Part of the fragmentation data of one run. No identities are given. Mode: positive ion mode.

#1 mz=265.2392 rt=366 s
strong (>30%): 203.0857 247.0629
medium (5-30%): 204.0885 248.0335 139.0301 175.0868
weak (<5%): 177.1091 191.0724 219.1065

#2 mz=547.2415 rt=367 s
strong (>30%): 420.0226 422.0142
medium (5-30%): 359.9973 421.0345 361.9849 232.9631 528.1613 529.1646 292.9323
weak (<5%): 460.0526 361.1149 530.1567 234.9674 462.0612 531.2239

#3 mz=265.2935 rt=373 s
strong (>30%): 247.0850 203.0723
medium (5-30%): 207.0676 248.0207 237.0140 204.1022 139.0196 249.1810 177.0820
weak (<5%): 135.0784 223.1071 153.1553 235.9636 219.0205 191.1033

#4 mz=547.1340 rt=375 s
strong (>30%): 420.0231 422.0022
medium (5-30%): 360.0047 421.0458 361.9586 232.9621 292.9898 460.0514 462.0584 528.1488
weak (<5%): 529.1207 360.9704 527.1382 294.9373 301.9985 299.9849 489.0460 530.0470

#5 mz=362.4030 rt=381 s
strong (>30%): 345.0778 342.9810 344.1042
medium (5-30%): 261.9527 346.0942 301.1858 315.8758 333.1407 211.1266 245.0857 335.2059 317.1454 350.0826 257.1594 313.8358 334.0522 319.0571 347.0356 245.9853 223.0424 325.1172 289.0529 171.1033 266.0315 340.1474 273.1895 262.8416 177.0530

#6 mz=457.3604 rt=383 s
strong (>30%): 439.2428 421.2415 438.2445 403.2018 440.1251 437.2367
medium (5-30%): 419.2047 385.2111 422.1727 283.1122 265.1312 301.1101 441.1631 420.1931 357.0947 358.1252 425.0933 340.1070 391.2047 239.1469 416.0758 309.1325 333.2646 279.0938 267.1289 404.1823 338.1335 249.1259

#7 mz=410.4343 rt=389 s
strong (>30%): 283.1511 190.0745
medium (5-30%): 289.0698 162.1192 284.1422 191.0623 134.1380
weak (<5%): 393.1525 290.0800 391.1850 163.1461 288.2159

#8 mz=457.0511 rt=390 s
strong (>30%): 439.2315 437.1781 403.2409 421.2188
medium (5-30%): 385.1860 419.2225 438.2641 440.2306 281.1375 265.1389 410.0821 283.1314 296.1722 404.1443 379.1664 263.1180 401.2467 393.1378 227.0206 423.1910 249.0967 333.1514 369.1388 297.1371 420.1970 391.2700 335.2141 397.1429

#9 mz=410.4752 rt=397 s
strong (>30%): 283.1944 190.0760 393.1600 391.1791 162.1151
medium (5-30%): 289.0575 284.1304 365.1236 375.1274 347.1418 297.0963 392.1258 335.1370 363.0251 251.1023 191.0336 364.1772 350.1594 293.1552 134.1672 307.1139 351.0580 353.1630 200.9350 363.2269 333.1726 253.1704 325.3206

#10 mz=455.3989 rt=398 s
strong (>30%): 437.1871 419.2323 438.1890
medium (5-30%): 436.2097 401.1973 281.1075 439.3128 420.1773 279.1088 321.2525 379.2422 357.2069 280.1016 339.1962 367.1587 435.2094 373.2425 229.1040 407.1647 361.1953 421.1779 189.1149 299.1415 351.0902 251.1580 296.1246 277.1451 354.1383

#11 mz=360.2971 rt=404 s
strong (>30%): 343.0306 341.1830 242.9799 301.0998
medium (5-30%): 287.0485 343.9546 342.1323 345.0408 278.1469 243.9960 267.3369 153.0596 336.9916 274.1751 331.1508 239.2093 312.0219 263.1241 304.6780 344.1460 337.7368 248.9906 315.1661 305.0859 323.2095 306.0211 326.1469 195.0836

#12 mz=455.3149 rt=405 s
strong (>30%): 437.2207 419.2378 438.2113 436.2025
medium (5-30%): 439.2085 229.1253 385.2358 281.0599 396.1914 403.2753 339.1347 421.2637 420.1611 279.1233 263.1819 408.1498 307.1343 321.1662 409.1517 287.1770 357.0785 377.1987 371.1950 362.1283 411.0821 368.1964 207.0678 351.1749

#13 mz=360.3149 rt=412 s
strong (>30%): 341.1715 343.1457 315.0615 313.1929
medium (5-30%): 243.0422 286.9594 345.0973 128.9895 301.1362 299.0622 292.1109 329.0206 219.0122 342.1938 235.1194 317.1387 331.2154 346.0068 331.9970 313.8658 246.9912 255.0843 298.0888 260.0788 298.7097 270.9279 297.3655 130.9904

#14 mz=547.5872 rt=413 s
strong (>30%): 420.0479 422.0011 360.0386
medium (5-30%): 421.0154 361.9931 487.0716 529.1944 341.9872 530.1534 531.1501 489.0731 528.2255 360.9637
weak (<5%): 385.1609 299.9543 392.9715 460.0323 402.0233

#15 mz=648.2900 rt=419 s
strong (>30%): 391.9425 392.9194
medium (5-30%): 334.9591 364.9875 361.9629 334.0012 489.0086 519.9211 362.9822 393.9527 521.0083
weak (<5%): 389.9490 311.0060 332.9832 360.9750 617.0768 311.9361 441.0471

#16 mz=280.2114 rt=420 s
strong (>30%): 180.0504
medium (5-30%): 182.0809 153.0719 148.0611
weak (<5%): 248.0841 249.0956

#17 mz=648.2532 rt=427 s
strong (>30%): 630.1348 629.2150 391.9393 631.1734 628.1547 630.3550
medium (5-30%): 601.1223 589.1539 608.0787 591.0281 628.3591 618.2310 606.1013 611.0731 646.2826 613.1044 485.0294 622.8757 602.1477 619.0591 632.1732 535.2555 534.2485 614.2393 600.1620 587.1230 639.0955 442.0497

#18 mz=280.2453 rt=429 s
strong (>30%): 180.0380 144.0054 263.0534 243.1137 223.0772
medium (5-30%): 262.0603 219.0850 181.0709 261.0981 153.1034 271.0219 134.9969 272.2406 233.0176 251.1729 209.0304 189.1781 232.0930 219.8654 221.1326 177.0366 232.2441 230.0531 265.0146 157.0559 164.9906 258.8346 226.1466

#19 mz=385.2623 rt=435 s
strong (>30%): 367.2220
medium (5-30%): 349.1981 368.2545 339.2153 337.2076 215.1955
weak (<5%): 231.1824 321.2272 311.1582 255.2424 350.2342 163.1694 232.0500 201.0350

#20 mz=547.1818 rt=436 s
strong (>30%): 385.2458
medium (5-30%): 419.9797 386.2273 422.0502 359.9670 367.1762
weak (<5%): 361.9937 529.1488 487.0494 421.1301 528.2455 531.1632

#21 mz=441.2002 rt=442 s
strong (>30%): 387.2372 423.2208 421.1917 405.2227 388.1882 422.2150
medium (5-30%): 311.1718 265.1365 369.1675 317.2066 283.1719 424.2158 267.1158 189.1437 263.1131 211.1144 155.1373 245.1394 403.2158 285.1502 281.0900 406.1701 345.1797 393.2303 299.1546 381.2408 309.2362 249.1456

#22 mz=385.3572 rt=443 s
strong (>30%): 367.1951 366.2110
medium (5-30%): 349.2146 231.1068 368.1582 369.2249 321.2522 307.1049 225.1479 267.2032 293.0891 207.2181 339.1992 329.0685 213.0853 324.0062 338.1406 314.0130 215.1064 296.0929 341.0655 247.1548 257.1164 279.0750 239.1192 337.2906 227.2082 340.1384

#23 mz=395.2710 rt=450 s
strong (>30%): 377.1873 349.1761 243.1181 335.1555 331.1944 291.1606 289.1633 359.1679 293.1646 307.2433 305.1618 317.1423
medium (5-30%): 375.1196 263.1683 333.1740 337.1863 378.1944 255.1134 249.1182 277.1129 332.1672 235.1727 221.1369 241.1476 244.1145 225.1514 350.1762 287.1160

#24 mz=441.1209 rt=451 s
strong (>30%): 421.2318 423.2302 405.2677 299.1608 422.2343
medium (5-30%): 259.0826 403.2553 424.1852 387.2712 393.2234 265.1132 411.2865 327.1279 283.1457 297.1492 279.1493 300.1121 241.1521 260.0922 281.0695 369.1900 323.1118 335.1523 263.1208 269.1343 304.9919 231.1396 406.2059

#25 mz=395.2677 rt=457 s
strong (>30%): 377.1674 349.1835 241.1523 359.1303 243.0940 335.1654
medium (5-30%): 331.1666 289.1753 291.1557 378.1537 307.1923 317.1376 293.1748 255.2005 305.1729 350.1620 249.1267 333.1446 223.1452 281.1729 336.2068 235.1290 319.1007 375.2059 351.1855 279.1596 225.1569 263.1429

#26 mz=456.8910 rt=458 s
strong (>30%): 439.2167 437.2374 421.2500 440.2865
medium (5-30%): 285.1575 438.2374 419.1689 403.2363 297.0813 422.1784 279.0727 351.2084 339.2062 281.1231 267.1248 299.0813 241.1562 420.2375 315.1484 301.1595 385.1216 283.1588 223.0695 325.1426 289.0697 393.2646 293.2036 395.1770

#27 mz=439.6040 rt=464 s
strong (>30%): 421.2251 403.1967 420.2461
medium (5-30%): 269.1205 211.1294 423.1810 422.1772 281.2322 404.2357 405.2553 225.1742 283.0823 265.1233 279.1469 323.1633 251.1749 299.1367 385.2159 381.0933 267.0851 375.2097 291.1334 277.0428 333.1628 271.1475 379.1587 353.1570 429.6943

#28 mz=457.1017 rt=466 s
strong (>30%): 439.2400 437.2267 421.2767 419.1734
medium (5-30%): 438.2338 440.2295 409.2083 420.2246 361.2200 317.0630 422.2662 297.1243 239.1023 379.2090 385.1451 285.1456 397.1424 241.1293 299.1838 267.1231 369.2071 289.1428 393.2494 365.1463 367.1162 293.0530 291.1680 377.1973

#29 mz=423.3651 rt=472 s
strong (>30%): 355.1331
medium (5-30%): 356.1544 405.2220 395.1366
weak (<5%): 406.2101 407.1233 265.1893 367.1118

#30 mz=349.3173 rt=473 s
strong (>30%): 331.2167 313.1425 187.0297 285.2140 257.1339
medium (5-30%): 279.1081 215.1296 277.1150 332.2003 217.0703 243.1084 201.0293 291.1824 314.2025 188.0755 173.1009 244.1780 320.1525 199.1786 280.1346 256.0220 213.1336 298.1827 185.0726 263.0967 177.1518 273.1713 307.1428

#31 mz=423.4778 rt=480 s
strong (>30%): 403.2340 405.2631 351.1081 295.1535 404.2487 369.0773 355.1166
medium (5-30%): 406.1191 279.0959 281.1435 222.9897 353.1837 277.1059 323.1644 215.2160 293.1109 239.0857 378.1992 335.0855 367.1347 387.2500 379.1979 253.1290 375.1678 393.1514 263.1581 356.1167 347.2193

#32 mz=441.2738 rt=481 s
strong (>30%): 421.2182 423.2476 422.2016 403.2145 405.2815
medium (5-30%): 281.1134 424.2685 279.1830 299.1354 333.1845 369.1870 406.2607 283.1478 351.1636 404.2005 353.1309 265.1477 399.1953 187.1170 387.2427 355.1706 263.1288 295.1147 325.1559 395.2861 225.0597 293.1130 284.1661

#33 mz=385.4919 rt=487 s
strong (>30%): 367.2238 349.2122
medium (5-30%): 368.2422 339.2584 215.1555 231.1703 321.1659 201.1809 213.1327 149.1482 267.1648 163.2039 285.1443 187.1168 337.1825 159.1534 157.0835 147.1696 255.1487 223.1267 338.2560 173.1145 239.1368 229.2081 175.1433 145.0930 340.1992 121.1150

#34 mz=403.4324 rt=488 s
strong (>30%): 385.2256 367.2191
medium (5-30%): 386.2564 368.1953 349.2026 339.2498 337.2273
weak (<5%): 203.1423 189.1118 215.1350 201.1469 271.0924 350.1651 321.1941 322.2033 221.1432 340.2802

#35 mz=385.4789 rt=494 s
strong (>30%): 367.2538 349.1983
medium (5-30%): 366.2163 321.1864 339.2331 368.1943 201.1747 337.2068 231.1099 255.1835 213.1102 183.0899 291.2089 185.1294 219.1639 311.2456 159.1388 285.1369 163.1112 245.1448 215.0181 197.1441 173.0681 171.1205 211.1030 145.0863 309.2896 203.0494

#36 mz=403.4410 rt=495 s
strong (>30%): 385.2267 367.1890
medium (5-30%): 349.2806 201.1304 253.1164 292.2047 215.1589
weak (<5%): 307.1555 368.3693 189.1297 357.2586 386.3016 277.1539 387.9902 378.9316 339.2625 275.1102 389.0952 340.1910 175.1306 259.1091 333.1739 385.9903 311.2972 255.1404 329.0874 313.1481 301.1447

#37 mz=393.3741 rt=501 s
strong (>30%): 375.1383 357.1722
medium (5-30%): 347.1671 333.1136 351.1794 365.1165 255.1024 374.1849 376.2136 279.1495 373.3146 377.2152 296.2369 223.1110 241.0808 305.1134 315.1302 329.2012 268.1071 331.1299 358.1126 335.1075 359.0982 319.1999 322.2896 277.1060 334.2342 249.0305

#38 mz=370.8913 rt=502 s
strong (>30%): 353.1599 351.2073 241.0957 335.1575
medium (5-30%): 307.1255 323.1309 352.1167 309.0877 307.2903 197.0613 259.1942 269.0996 352.3376 317.1474 354.0591 324.1297 336.1689 237.2981 333.2096 311.1135 295.1247 360.0176 325.2704 204.8990 309.9542 199.0131 297.1682 223.1085

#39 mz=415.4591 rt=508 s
strong (>30%): 119.1118 295.0585
medium (5-30%): 133.0991 397.1174 277.0921 247.0259 120.1001 279.1120 296.0542 259.1102 398.1242 151.1264
weak (<5%): 278.0587 127.0621

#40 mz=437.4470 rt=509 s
strong (>30%): 303.0708 419.1832
medium (5-30%): 367.1157 421.1828 304.0924 323.2880 377.1830 279.1495 407.1238 392.2051 227.1451 259.0942 376.0533 305.1004 393.2999 363.1627 347.9887 281.1705 403.2600 420.1493 255.0092 389.1198 408.1699 418.2603 401.1845 282.0764 201.0368 285.2151

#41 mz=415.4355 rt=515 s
strong (>30%): 295.0662 397.1760 120.1383 373.1117 133.0986 277.0366
medium (5-30%): 279.1151 399.1762 126.9745 246.9997 398.0568 396.1175 355.1832 259.0969 229.0755 144.9803 117.1017 377.1176 380.2982 251.0478 398.2874 151.0531 245.9920 374.1157 236.1016
weak (<5%): 271.0153 173.1782 375.2733

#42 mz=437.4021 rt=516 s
strong (>30%): 419.2414 303.0710 418.1967 421.2232 391.2975 417.1949 393.2116
medium (5-30%): 295.1104 420.1426 367.1826 280.0900 409.2616 283.1053 307.1328 401.1578 279.1101 267.2507 291.1703 379.1592 265.1209 392.0905 349.2088 293.1209 285.1840 403.3042 311.2102 390.2165 225.1536

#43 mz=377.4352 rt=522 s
strong (>30%): 359.1776 331.2089
medium (5-30%): 360.1560 341.1626 332.1962 319.1418 317.2006 279.1838 342.1775 299.1790 283.1732 239.1901 313.2110 335.1686 333.2072 318.2137
weak (<5%): 315.1537 265.1954 241.1575 255.1545 349.1459 320.1689 307.2323 223.1564 280.1562 259.1974 302.2520

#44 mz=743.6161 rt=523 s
strong (>30%): 423.1794
medium (5-30%): 424.1929 675.1801 395.1972 512.1725 726.3152 220.0704 676.1808 355.1702 725.2996 417.1671 494.2004 396.1896 321.1243 565.0957
weak (<5%): 263.0688 449.9467 417.3431 513.2203 444.1823

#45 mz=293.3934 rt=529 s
strong (>30%): 275.1899 137.0794 165.1460
medium (5-30%): 109.1230 257.1910 239.2215 276.2020 138.0728 147.1332 163.2045 155.0107 229.2150 131.0701 105.1360 173.1289 159.1117 177.1479 191.0821
weak (<5%): 215.1722 169.1583 166.1084 187.1683 145.1470 205.0547 119.1152

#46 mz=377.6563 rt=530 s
strong (>30%): 361.1517 331.2016 359.1752 293.1487 275.1235
medium (5-30%): 305.1653 333.1943 319.1582 360.1638 343.1819 341.1691 332.2512 279.1539 317.1638 335.1741 292.2007 350.1859 315.1861 287.1550 321.1699 239.1533 263.1398 303.1476 277.1525 289.1151 313.2297
weak (<5%): 265.1595 299.2188

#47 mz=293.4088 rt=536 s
strong (>30%): 275.1817 137.0654 165.1406
medium (5-30%): 257.1582 109.1187 239.1954 251.1270 276.1342 229.1560 191.0421 187.0828 215.1191 155.0793 183.0732 163.1102 145.1810 173.0595 166.1687 169.0644 133.1183 121.0577 247.1330
weak (<5%): 193.0716 149.0986 159.0687 175.1236 201.1668 235.0867

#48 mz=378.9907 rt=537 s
strong (>30%): 361.1562 293.1361 333.2056 337.1688
medium (5-30%): 275.1069 362.1817 343.2003 359.1611 319.1618 351.1391 294.1298 338.1698 249.0800 334.2016 247.1230 276.1251 287.1775 331.1726 317.1883 315.1728 335.2090 344.1613 360.2188
weak (<5%): 305.1010 271.0909 257.1313 292.0939 301.1490

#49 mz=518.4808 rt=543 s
strong (>30%): 500.2788 501.2601
medium (5-30%): 184.0726
weak (<5%): 502.2128

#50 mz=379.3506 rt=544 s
strong (>30%): 361.1923 293.1055 275.1507
medium (5-30%): 333.1535 343.1572 362.2258 287.0983 305.1833 319.1811 351.2322 337.1785 360.1906 247.1497
weak (<5%): 320.1453 294.1214 335.1970 332.2023 318.1471 315.1888 303.1362

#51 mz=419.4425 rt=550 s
strong (>30%): 268.1046 269.1110 184.0570 267.1089 375.2193
medium (5-30%): 211.0945 270.0957 197.0530 185.0715 376.1873 198.0737
weak (<5%): 212.0804 403.0797

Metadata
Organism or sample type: Fungi
MS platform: amaZon X
Preparation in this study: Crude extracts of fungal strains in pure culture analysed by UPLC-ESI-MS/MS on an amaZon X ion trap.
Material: crude extract of pure fungal culture
Setting: root endosphere isolate
Method: UPLC-ESI-MS/MS, amaZon X
Data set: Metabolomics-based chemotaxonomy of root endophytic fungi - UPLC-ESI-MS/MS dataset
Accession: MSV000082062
